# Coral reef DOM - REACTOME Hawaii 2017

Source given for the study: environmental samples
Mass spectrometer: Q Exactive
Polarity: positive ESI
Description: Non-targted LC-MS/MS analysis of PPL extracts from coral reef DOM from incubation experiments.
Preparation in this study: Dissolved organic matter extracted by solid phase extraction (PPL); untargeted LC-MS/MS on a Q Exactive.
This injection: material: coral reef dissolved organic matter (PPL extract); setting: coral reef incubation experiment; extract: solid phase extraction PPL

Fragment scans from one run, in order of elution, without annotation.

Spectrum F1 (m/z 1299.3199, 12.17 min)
[91.0575,999]
[93.0543,101]
[149.0449,84]
[167.0555,320]
[169.0522,68]
[203.1353,64]
[225.0435,226]
[227.0403,95]
[239.0958,77]
[268.9768,87]
[285.0088,475]
[286.0103,180]
[287.0080,233]
[299.0608,563]
[300.0615,330]
[301.0591,266]
[355.0714,544]
[356.0708,377]
[357.0692,482]
[358.0684,230]
[359.0284,364]
[360.0294,263]
[361.0263,306]
[362.0287,179]
[372.1003,82]
[430.0887,72]
[431.0885,78]
[447.3434,168]

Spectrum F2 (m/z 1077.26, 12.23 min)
[91.0574,879]
[93.0542,92]
[149.0451,87]
[167.0556,275]
[168.0560,78]
[225.0422,192]
[285.0086,365]
[286.0099,250]
[287.0070,309]
[288.0060,194]
[299.0608,378]
[300.0619,231]
[301.0586,327]
[355.0705,566]
[356.0734,384]
[357.0679,525]
[358.0687,231]
[359.0273,270]
[359.0671,114]
[360.0290,270]
[361.0273,405]
[362.0289,202]
[363.0252,90]
[430.0867,86]
[431.0847,97]
[432.0901,83]
[447.3472,81]
[1077.2631,999]

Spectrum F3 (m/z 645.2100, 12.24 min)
[91.0574,999]
[92.0563,143]
[93.0544,134]
[167.0553,160]
[223.0634,199]
[224.0649,140]
[237.0797,577]
[238.0805,495]
[239.0760,400]
[240.0750,131]
[285.0090,366]
[286.0094,395]
[287.0070,443]
[288.0067,192]
[299.0597,245]
[300.0611,377]
[301.0586,322]
[302.0589,231]
[355.0702,344]
[356.0714,734]
[357.0684,880]
[358.0685,917]
[360.0296,225]
[361.0267,275]
[362.0276,197]
[373.1008,204]
[374.0994,167]
[447.3477,150]

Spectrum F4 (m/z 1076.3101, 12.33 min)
[91.0574,999]
[93.0543,103]
[167.0555,287]
[225.0432,218]
[227.0222,69]
[239.0947,77]
[268.9788,66]
[285.0086,631]
[286.0089,209]
[287.0065,304]
[299.0612,549]
[300.0619,316]
[301.0601,311]
[355.0692,510]
[356.0708,348]
[357.0687,507]
[358.0689,85]
[359.0277,506]
[360.0282,340]
[361.0268,515]
[362.0282,67]
[375.0789,60]
[431.0887,82]
[619.3268,68]
[711.7280,62]
[773.9453,67]
[781.3436,64]
[942.0619,68]

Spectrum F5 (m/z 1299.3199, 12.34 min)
[91.0575,999]
[149.0449,91]
[159.1510,66]
[167.0556,331]
[225.0431,242]
[285.0085,464]
[286.0092,207]
[287.0070,286]
[299.0599,555]
[300.0609,247]
[301.0581,361]
[302.0613,77]
[355.0717,482]
[356.0704,358]
[357.0706,402]
[358.0675,114]
[359.0281,263]
[360.0288,286]
[361.0271,342]
[362.0272,67]
[429.0868,100]
[430.0890,94]
[431.0860,215]
[432.0837,67]
[447.3489,117]
[464.1914,68]
[543.4552,70]
[651.0812,65]

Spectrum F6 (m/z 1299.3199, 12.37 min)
[91.0574,999]
[167.0553,341]
[221.0867,68]
[225.0434,224]
[227.0422,63]
[239.0967,59]
[285.0091,531]
[286.0088,123]
[287.0068,368]
[299.0612,432]
[300.0610,302]
[301.0591,372]
[302.0575,86]
[355.0690,429]
[356.0717,527]
[357.0670,417]
[358.0688,116]
[359.0281,295]
[359.0672,90]
[360.0290,318]
[361.0257,446]
[371.1003,85]
[431.0881,100]
[432.0851,74]
[1142.1379,77]

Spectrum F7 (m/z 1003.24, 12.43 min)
[91.0576,501]
[93.0542,64]
[134.8292,33]
[149.0455,49]
[167.0558,67]
[225.0432,51]
[285.0107,174]
[286.0103,161]
[287.0078,121]
[288.0076,44]
[299.0617,183]
[300.0615,187]
[301.0590,170]
[302.0595,59]
[355.0703,210]
[356.0678,222]
[357.0680,263]
[358.0689,188]
[359.0675,43]
[360.0290,47]
[361.0258,139]
[362.0280,59]
[363.0271,42]
[704.7195,35]
[923.2528,39]
[1003.2443,999]

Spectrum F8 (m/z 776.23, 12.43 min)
[75.0262,28]
[91.0574,855]
[149.0449,146]
[167.0555,321]
[223.0638,335]
[225.0430,315]
[227.0222,67]
[239.0950,64]
[266.9982,36]
[268.9781,161]
[281.0504,116]
[283.0301,72]
[285.0092,749]
[297.0819,80]
[299.0612,978]
[303.0195,63]
[324.9859,43]
[341.0175,63]
[342.9972,61]
[344.9767,63]
[355.0702,999]
[359.0287,623]
[371.1013,260]
[373.0807,90]
[415.0369,53]
[429.0887,223]
[445.1198,45]
[447.3469,66]

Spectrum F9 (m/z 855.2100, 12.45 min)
[91.0574,148]
[93.0543,37]
[149.0448,11]
[167.0558,36]
[223.0644,26]
[224.0653,12]
[285.0098,36]
[286.0093,45]
[287.0068,49]
[288.0094,25]
[299.0591,48]
[300.0617,52]
[301.0588,66]
[302.0600,34]
[355.0702,42]
[356.0703,54]
[357.0682,101]
[358.0685,57]
[359.0290,19]
[359.0674,27]
[360.0300,37]
[361.0268,60]
[362.0280,44]
[372.1031,12]
[374.1008,12]
[431.0911,23]
[447.3473,13]
[855.2078,999]

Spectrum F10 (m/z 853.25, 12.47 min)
[91.0574,999]
[149.0450,89]
[167.0556,263]
[223.0637,189]
[224.0643,92]
[225.0431,193]
[226.0438,90]
[285.0091,435]
[286.0097,284]
[287.0069,270]
[299.0609,437]
[300.0619,352]
[301.0590,276]
[355.0704,527]
[356.0711,539]
[357.0686,493]
[358.0695,250]
[359.0285,278]
[360.0293,315]
[361.0261,309]
[362.0271,144]
[371.1014,102]
[372.1029,118]
[373.0965,91]
[430.0908,104]
[431.0862,108]
[432.0871,90]
[447.3469,102]

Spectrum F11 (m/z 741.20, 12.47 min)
[91.0574,351]
[149.0451,127]
[167.0556,357]
[221.0844,45]
[225.0432,120]
[227.0229,23]
[239.0952,136]
[281.0509,100]
[283.0300,81]
[285.0095,80]
[299.0614,999]
[341.0197,24]
[342.9970,39]
[344.9769,158]
[355.0699,79]
[359.0291,321]
[415.0374,89]
[429.0909,46]
[447.3473,40]

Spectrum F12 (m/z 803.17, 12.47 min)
[91.0574,51]
[137.0007,163]
[211.0202,110]
[285.0378,133]
[299.0623,30]
[359.0581,476]
[467.1024,689]
[541.1210,999]
[615.1387,51]

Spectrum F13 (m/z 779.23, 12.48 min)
[91.0574,999]
[93.0543,112]
[149.0450,124]
[167.0555,293]
[223.0637,254]
[224.0648,136]
[225.0431,182]
[226.0436,110]
[285.0086,390]
[286.0092,310]
[287.0067,278]
[299.0603,531]
[300.0613,461]
[301.0590,419]
[302.0593,168]
[355.0703,419]
[356.0711,489]
[357.0685,509]
[358.0686,327]
[359.0287,276]
[360.0296,321]
[361.0268,348]
[362.0270,191]
[372.1023,151]
[430.0903,118]
[431.0870,142]
[432.0873,131]
[447.3473,131]

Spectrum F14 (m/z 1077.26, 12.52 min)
[85.0545,47]
[91.0575,999]
[93.0545,101]
[113.9274,55]
[128.0662,52]
[167.0559,286]
[223.0623,61]
[225.0424,91]
[227.0408,83]
[239.0076,58]
[239.0977,68]
[270.9775,70]
[285.0093,414]
[286.0091,133]
[287.0080,228]
[288.0069,87]
[299.0614,323]
[300.0617,133]
[301.0588,254]
[355.0688,426]
[356.0708,244]
[357.0677,483]
[358.0684,286]
[359.0272,228]
[360.0280,223]
[361.0276,315]
[430.0883,66]
[1077.2625,933]

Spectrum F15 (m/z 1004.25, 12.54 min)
[91.0574,324]
[93.0540,50]
[95.0982,43]
[148.9473,44]
[149.0454,55]
[167.0560,60]
[285.0108,69]
[287.0086,66]
[299.0619,52]
[355.0701,80]
[357.0691,180]
[358.0649,62]
[361.0287,65]
[381.8241,51]
[410.2354,45]
[458.2252,44]
[845.2338,58]
[874.5781,56]
[1004.2468,999]

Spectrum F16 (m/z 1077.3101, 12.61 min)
[91.0574,999]
[93.0542,174]
[149.0453,119]
[167.0557,278]
[223.0651,108]
[225.0440,150]
[239.0964,102]
[285.0086,392]
[286.0094,280]
[287.0066,375]
[288.0070,138]
[299.0604,425]
[300.0616,285]
[301.0589,416]
[302.0584,153]
[355.0703,485]
[356.0713,454]
[357.0682,603]
[358.0695,373]
[359.0305,292]
[359.0690,101]
[360.0282,318]
[361.0266,518]
[362.0277,232]
[373.1020,146]
[431.0872,195]
[432.0880,124]
[447.3494,122]

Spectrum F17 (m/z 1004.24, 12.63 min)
[91.0575,286]
[93.0542,39]
[167.0554,103]
[211.1626,28]
[285.0101,36]
[286.0098,50]
[287.0060,131]
[288.0054,32]
[289.8931,26]
[299.0617,129]
[300.0628,44]
[301.0573,92]
[302.0591,43]
[355.0705,109]
[356.0692,99]
[357.0695,144]
[358.0685,26]
[359.0274,51]
[359.0681,43]
[360.0314,39]
[361.0270,107]
[516.4824,28]
[1004.2461,999]

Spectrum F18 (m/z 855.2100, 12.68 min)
[90.9755,62]
[91.0574,225]
[149.9619,56]
[167.0558,87]
[327.7171,65]
[356.0699,120]
[356.4153,61]
[360.0319,74]
[361.0271,123]
[781.1937,61]
[855.2079,999]

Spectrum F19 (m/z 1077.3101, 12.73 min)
[91.0574,999]
[93.0542,125]
[167.0556,296]
[225.0424,128]
[268.9783,108]
[285.0092,327]
[286.0093,253]
[287.0063,329]
[288.0057,108]
[299.0608,463]
[300.0613,286]
[301.0588,377]
[302.0584,150]
[355.0698,432]
[356.0713,383]
[357.0686,580]
[358.0692,299]
[359.0295,230]
[360.0293,266]
[361.0260,426]
[362.0268,219]
[371.1016,99]
[372.1032,97]
[373.1037,104]
[430.0938,93]
[431.0869,141]
[432.0910,102]
[447.3465,110]

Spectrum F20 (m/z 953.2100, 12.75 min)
[91.0574,85]
[137.0001,73]
[167.0557,53]
[211.0201,146]
[227.8653,37]
[285.0104,53]
[355.0700,63]
[361.0253,78]
[433.0766,290]
[434.0783,90]
[435.0783,77]
[467.1013,200]
[468.1024,90]
[469.1010,161]
[509.0927,56]
[541.1194,568]
[542.1216,495]
[543.1198,999]
[595.7757,43]
[615.1369,55]
[616.1400,83]
[617.1439,190]

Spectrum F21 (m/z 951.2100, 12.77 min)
[91.0574,98]
[137.0005,31]
[167.0556,22]
[211.0196,72]
[285.0373,27]
[299.0622,54]
[355.0697,95]
[356.0713,71]
[359.0274,62]
[360.0303,60]
[372.0974,22]
[429.0887,53]
[433.0759,262]
[467.1027,191]
[507.0980,39]
[541.1212,999]
[615.1417,176]

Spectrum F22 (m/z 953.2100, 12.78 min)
[91.0574,83]
[137.0004,68]
[211.0193,76]
[285.0386,63]
[356.0719,69]
[395.7354,53]
[433.0752,271]
[434.0751,59]
[435.0721,97]
[467.1023,177]
[468.1017,63]
[469.1013,98]
[541.1188,603]
[542.1241,422]
[543.1191,999]
[617.1392,275]
[751.6591,53]

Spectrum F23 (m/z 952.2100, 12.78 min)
[91.0572,135]
[137.0004,64]
[143.1866,33]
[167.0553,40]
[211.0192,75]
[225.9170,37]
[285.0080,56]
[299.0613,137]
[355.0703,167]
[359.0280,51]
[426.9689,40]
[433.0749,231]
[434.0764,154]
[467.1012,260]
[468.1021,163]
[541.1213,762]
[542.1216,999]
[615.1356,69]
[616.1411,200]

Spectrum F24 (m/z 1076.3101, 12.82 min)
[91.0574,999]
[93.0543,88]
[149.0450,125]
[167.0555,305]
[223.0638,92]
[225.0428,194]
[239.0948,102]
[268.9770,97]
[285.0088,484]
[286.0093,232]
[287.0067,305]
[299.0610,529]
[300.0616,295]
[301.0588,348]
[355.0703,567]
[356.0710,410]
[357.0685,585]
[358.0687,184]
[359.0284,371]
[360.0291,302]
[361.0268,404]
[362.0271,115]
[371.1019,121]
[373.1021,135]
[429.0897,100]
[430.0888,108]
[431.0875,169]
[447.3464,112]

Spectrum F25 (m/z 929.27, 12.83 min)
[91.0574,999]
[92.0567,81]
[93.0544,135]
[167.0555,241]
[225.0433,167]
[226.0439,139]
[227.0407,83]
[285.0078,300]
[286.0109,200]
[287.0065,412]
[299.0597,275]
[300.0614,262]
[301.0584,369]
[302.0595,206]
[303.0580,79]
[355.0708,365]
[356.0714,355]
[357.0682,564]
[358.0698,397]
[359.0281,181]
[359.0679,221]
[360.0283,345]
[361.0266,436]
[362.0263,276]
[373.0987,155]
[431.0882,126]
[432.0901,143]
[447.3468,147]

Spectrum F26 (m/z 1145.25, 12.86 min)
[467.1008,208]
[541.1216,999]
[556.6053,40]
[581.1116,76]
[615.1403,347]
[1077.2463,170]

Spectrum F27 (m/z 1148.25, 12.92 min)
[91.0574,999]
[149.0450,123]
[167.0557,322]
[223.0634,115]
[225.0435,219]
[239.0955,163]
[268.9769,126]
[281.0508,80]
[285.0093,667]
[286.0096,150]
[287.0068,182]
[299.0612,676]
[300.0620,208]
[301.0601,139]
[303.0196,103]
[355.0704,887]
[356.0714,288]
[357.0684,288]
[359.0288,738]
[360.0296,292]
[361.0263,254]
[371.1021,200]
[373.0864,86]
[429.0886,181]
[430.0895,114]
[431.0877,116]
[447.3489,109]
[543.1197,88]

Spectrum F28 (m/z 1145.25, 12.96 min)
[256.1367,30]
[467.1033,185]
[541.1217,999]
[581.1144,57]
[615.1403,333]
[844.1813,40]
[1077.2509,129]
[1100.9968,36]

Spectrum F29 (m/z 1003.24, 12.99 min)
[91.0575,568]
[93.0541,59]
[167.0553,181]
[223.0654,58]
[225.0428,70]
[227.0414,49]
[285.0082,189]
[286.0095,130]
[287.0064,154]
[288.0049,44]
[299.0620,225]
[300.0627,152]
[301.0593,204]
[302.0622,47]
[355.0693,158]
[356.0706,161]
[357.0684,269]
[358.0690,182]
[359.0284,149]
[359.0666,38]
[360.0290,166]
[361.0271,265]
[362.0259,70]
[363.0284,46]
[412.3396,43]
[432.0862,44]
[494.5154,35]
[1003.2479,999]

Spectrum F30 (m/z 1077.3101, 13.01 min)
[91.0574,999]
[92.0562,83]
[93.0543,144]
[149.0449,116]
[167.0558,283]
[223.0639,83]
[225.0436,135]
[285.0088,331]
[286.0093,238]
[287.0068,348]
[288.0078,102]
[299.0606,421]
[300.0620,257]
[301.0591,311]
[302.0593,128]
[355.0703,393]
[356.0709,405]
[357.0688,491]
[358.0694,282]
[359.0294,270]
[359.0690,141]
[360.0293,258]
[361.0269,363]
[362.0263,214]
[363.0241,92]
[373.1007,87]
[431.0875,113]
[447.3466,107]

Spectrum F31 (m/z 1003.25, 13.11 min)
[91.0575,173]
[93.0544,28]
[167.0560,77]
[191.8392,18]
[223.0624,18]
[268.9795,25]
[269.9797,19]
[285.0101,88]
[286.0103,33]
[287.0078,80]
[299.0623,86]
[300.0623,87]
[301.0602,73]
[302.0625,29]
[355.0721,110]
[356.0732,79]
[357.0675,120]
[358.0689,91]
[359.0286,21]
[359.0704,21]
[360.0281,29]
[361.0282,98]
[362.0254,62]
[431.0872,19]
[432.0811,21]
[590.4632,19]
[1003.2449,999]

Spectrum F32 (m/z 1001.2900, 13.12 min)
[91.0574,999]
[92.0569,130]
[149.0448,119]
[167.0558,361]
[223.0634,161]
[225.0428,269]
[226.0431,112]
[268.9787,72]
[285.0092,631]
[286.0094,302]
[287.0073,264]
[299.0610,646]
[300.0625,373]
[301.0583,266]
[355.0703,638]
[356.0717,512]
[357.0698,388]
[358.0696,204]
[359.0295,431]
[360.0283,449]
[361.0268,331]
[371.1017,171]
[372.1024,136]
[429.0907,167]
[430.0903,136]
[431.0878,145]
[432.0861,122]
[447.3450,150]

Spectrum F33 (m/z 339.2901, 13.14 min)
[79.0544,54]
[81.0703,222]
[83.0857,246]
[85.1012,51]
[93.0700,122]
[95.0857,231]
[97.1011,231]
[107.0849,48]
[109.1014,96]
[111.1170,30]
[121.1011,138]
[123.1172,45]
[135.1166,124]
[274.8657,48]
[292.8768,33]
[339.2898,999]

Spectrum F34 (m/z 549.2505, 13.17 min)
[94.8584,23]
[136.9312,46]
[154.9418,172]
[172.9528,243]
[190.9632,42]
[210.9686,209]
[228.9782,298]
[232.9288,49]
[246.9898,32]
[250.9394,49]
[282.9047,32]
[321.2095,159]
[339.2220,273]
[401.1785,54]
[457.2019,123]
[475.2131,999]
[475.2700,36]
[493.2216,147]
[500.2899,27]
[549.2512,238]

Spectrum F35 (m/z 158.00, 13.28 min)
[78.9972,111]
[87.0442,39]
[97.0078,382]
[106.9921,475]
[111.9685,35]
[125.0027,999]
[129.9791,24]

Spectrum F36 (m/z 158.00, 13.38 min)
[78.9972,97]
[87.0441,22]
[97.0077,417]
[106.9920,480]
[111.9685,32]
[125.0026,999]
[129.9786,21]
[158.0031,21]

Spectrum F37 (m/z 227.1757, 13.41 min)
[83.0858,95]
[100.1122,999]
[203.9373,52]
[209.1654,270]
[221.9042,23]
[227.1761,431]

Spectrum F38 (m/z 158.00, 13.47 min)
[78.9972,111]
[97.0077,393]
[106.9920,508]
[111.9685,28]
[125.0026,999]

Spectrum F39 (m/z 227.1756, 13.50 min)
[83.0857,77]
[100.1121,999]
[203.9384,67]
[208.9446,55]
[209.1651,304]
[221.9046,21]
[227.1758,423]

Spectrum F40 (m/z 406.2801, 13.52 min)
[129.0181,999]
[167.0412,76]
[185.0805,999]
[259.1534,312]
[267.7828,74]
[377.7444,62]

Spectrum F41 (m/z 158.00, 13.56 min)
[78.9972,103]
[87.0441,21]
[97.0076,419]
[106.9919,484]
[111.9686,42]
[125.0025,999]

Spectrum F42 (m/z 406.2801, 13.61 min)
[105.9340,61]
[129.0181,999]
[157.0132,69]
[185.0811,933]
[259.1523,431]
[304.9394,60]
[336.0340,66]

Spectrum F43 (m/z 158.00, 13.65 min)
[78.9972,86]
[97.0076,400]
[106.9919,508]
[111.9683,33]
[125.0025,999]

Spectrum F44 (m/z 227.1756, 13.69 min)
[83.0857,74]
[90.9767,24]
[100.1121,999]
[203.9378,82]
[208.9434,31]
[209.1648,327]
[221.9049,75]
[227.1759,464]

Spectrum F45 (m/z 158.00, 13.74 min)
[78.9972,101]
[97.0076,411]
[106.9920,493]
[111.9682,38]
[125.0026,999]

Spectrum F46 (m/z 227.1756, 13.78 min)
[83.0857,90]
[100.1121,999]
[203.9389,91]
[208.9438,64]
[209.1651,264]
[221.9047,54]
[227.1761,447]

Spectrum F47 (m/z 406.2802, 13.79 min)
[105.8779,51]
[112.9281,56]
[129.0183,806]
[130.1234,47]
[185.0809,999]
[239.9161,59]
[259.1537,246]

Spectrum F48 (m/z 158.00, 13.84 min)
[78.9972,101]
[97.0076,427]
[106.9919,504]
[111.9683,35]
[125.0025,999]
[148.0186,25]
[158.0031,22]

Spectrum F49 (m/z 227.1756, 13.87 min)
[83.0858,63]
[100.1120,999]
[203.9388,89]
[208.9423,53]
[209.1649,345]
[221.9046,53]
[227.1758,427]

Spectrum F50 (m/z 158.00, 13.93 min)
[78.9972,93]
[97.0076,394]
[106.9919,486]
[111.9684,42]
[125.0025,999]

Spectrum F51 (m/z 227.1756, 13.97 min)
[83.0856,63]
[100.1120,999]
[185.9282,26]
[203.9388,91]
[208.9436,56]
[209.1650,329]
[221.9050,28]
[227.1758,485]
